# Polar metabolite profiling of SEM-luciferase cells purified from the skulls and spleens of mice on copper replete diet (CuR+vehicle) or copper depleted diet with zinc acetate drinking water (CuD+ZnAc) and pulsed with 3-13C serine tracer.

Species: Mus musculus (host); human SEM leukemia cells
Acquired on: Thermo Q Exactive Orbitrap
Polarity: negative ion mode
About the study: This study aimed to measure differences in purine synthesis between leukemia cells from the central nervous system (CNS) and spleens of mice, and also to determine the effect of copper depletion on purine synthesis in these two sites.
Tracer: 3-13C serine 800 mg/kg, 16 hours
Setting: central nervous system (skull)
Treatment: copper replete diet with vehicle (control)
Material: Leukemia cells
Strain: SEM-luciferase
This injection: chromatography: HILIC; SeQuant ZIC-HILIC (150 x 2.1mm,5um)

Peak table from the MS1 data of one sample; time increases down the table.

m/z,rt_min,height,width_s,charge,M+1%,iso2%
443.015,9.41,1.8e6,13,1,16,-
253.051,9.41,1.2e6,11,-,-,-
168.991,9.41,1.2e6,11,-,-,-
129.015,9.41,1.0e6,22,-,-,-
207.052,9.41,7.0e5,31,-,-,-
251.018,9.41,6.3e5,9,-,-,-
109.041,9.41,5.6e5,11,-,-,-
173.027,9.41,4.2e5,13,-,-,-
406.010,9.41,4.2e5,15,-,-,-
312.086,9.41,3.5e5,13,-,-,-
361.019,9.43,2.9e6,10,1,11,-
273.039,9.43,1.4e6,16,-,-,-
190.036,9.43,1.4e6,61,-,-,-
191.013,9.43,1.2e6,21,-,-,-
566.116,9.43,1.0e6,17,-,-,-
361.040,9.43,8.7e5,16,-,-,-
379.030,9.43,7.5e5,10,-,-,-
617.034,9.43,4.6e5,6,-,-,-
191.090,9.43,3.4e5,11,-,-,-
405.030,9.45,1.6e6,15,-,-,-
147.036,9.45,1.2e6,20,-,-,-
441.052,9.45,8.9e5,14,-,-,-
322.045,9.45,8.0e5,9,-,-,-
112.052,9.45,5.1e5,26,-,-,-
299.040,9.45,4.8e5,14,-,-,-
147.078,9.45,3.7e5,23,-,-,-
263.018,9.45,2.5e5,8,-,-,-
213.982,9.47,3.7e6,56,1,11,-
71.014,9.47,3.2e6,32,-,-,-
193.024,9.47,2.8e6,23,1,11,-
191.030,9.47,1.4e6,10,-,-,-
202.073,9.47,1.2e6,30,-,-,-
175.033,9.47,8.8e5,31,-,-,-
86.001,9.47,8.3e5,18,-,-,-
208.047,9.47,6.8e5,13,-,-,-
435.056,9.47,4.9e5,14,-,-,-
96.978,9.47,4.8e5,61,-,-,-
482.042,9.47,4.5e5,17,-,-,-
301.019,9.47,4.3e5,10,-,-,-
185.004,9.47,3.7e5,13,-,-,-
298.071,9.49,7.8e5,14,-,-,-
769.082,9.49,7.4e5,6,-,-,-
183.007,9.49,7.1e5,23,-,-,-
171.042,9.49,6.3e5,23,-,-,-
196.062,9.49,6.2e5,18,-,-,-
207.031,9.49,4.5e5,36,-,-,-
774.075,9.49,3.7e5,5,-,-,-
124.994,9.49,3.1e5,49,-,-,-
202.008,9.49,2.7e5,8,-,-,-
381.544,9.51,1.4e6,15,2,37,-
422.076,9.51,5.0e5,16,-,-,-
338.027,9.51,3.6e5,14,-,-,-
354.022,9.53,1.6e6,11,-,-,-
292.021,9.53,1.5e6,14,-,-,-
557.081,9.53,1.4e6,14,-,-,-
708.065,9.53,7.5e5,9,-,-,-
310.032,9.53,7.2e5,10,-,-,-
567.043,9.53,6.0e5,9,-,-,-
320.358,9.53,5.5e5,9,-,-,-
139.004,9.53,4.3e5,67,-,-,-
372.033,9.53,3.5e5,13,-,-,-
539.068,9.55,3.1e6,14,1,28,-
243.028,9.55,3.0e6,13,1,12,-
201.005,9.55,1.6e6,29,-,-,-
481.041,9.55,1.4e6,21,2,57,-
274.011,9.55,9.6e5,13,-,-,-
515.106,9.55,8.1e5,10,-,-,-
495.041,9.55,5.3e5,15,-,-,-
229.084,9.55,4.7e5,10,-,-,-
231.052,9.55,4.7e5,10,-,-,-
116.036,9.55,4.6e5,55,-,-,-
290.089,9.55,4.2e5,15,-,-,-
172.026,9.55,3.8e5,33,-,-,-
451.052,9.55,3.6e5,14,-,-,-
636.063,9.55,3.5e5,11,-,-,-
332.040,9.57,3.0e6,11,1,10,-
323.079,9.57,2.3e6,16,-,-,-
288.050,9.57,1.1e6,13,-,-,-
275.126,9.57,7.8e5,14,-,-,-
849.086,9.57,4.8e5,9,-,-,-
777.084,9.57,4.8e5,6,-,-,-
164.072,9.57,3.8e5,34,-,-,-
181.992,9.57,3.0e5,16,-,-,-
914.129,9.57,2.2e5,7,-,-,-
755.105,9.59,2.1e6,9,1,12,-
350.051,9.59,1.6e6,14,-,-,-
314.029,9.59,1.1e6,15,-,-,-
342.077,9.59,7.8e5,24,-,-,-
739.105,9.59,4.5e5,8,-,-,-
464.049,9.59,3.9e5,9,-,-,-
312.027,9.59,3.0e5,9,-,-,-
251.042,9.59,2.8e5,14,-,-,-
130.040,9.59,2.1e5,15,-,-,-
563.072,9.60,3.7e6,11,-,-,-
140.006,9.60,2.7e6,14,-,-,-
270.039,9.60,1.9e6,13,-,-,-
100.041,9.60,1.6e6,34,-,-,-
770.104,9.60,1.6e6,9,-,-,-
141.009,9.60,1.4e6,15,-,-,-
896.122,9.60,1.3e6,10,1,39,-
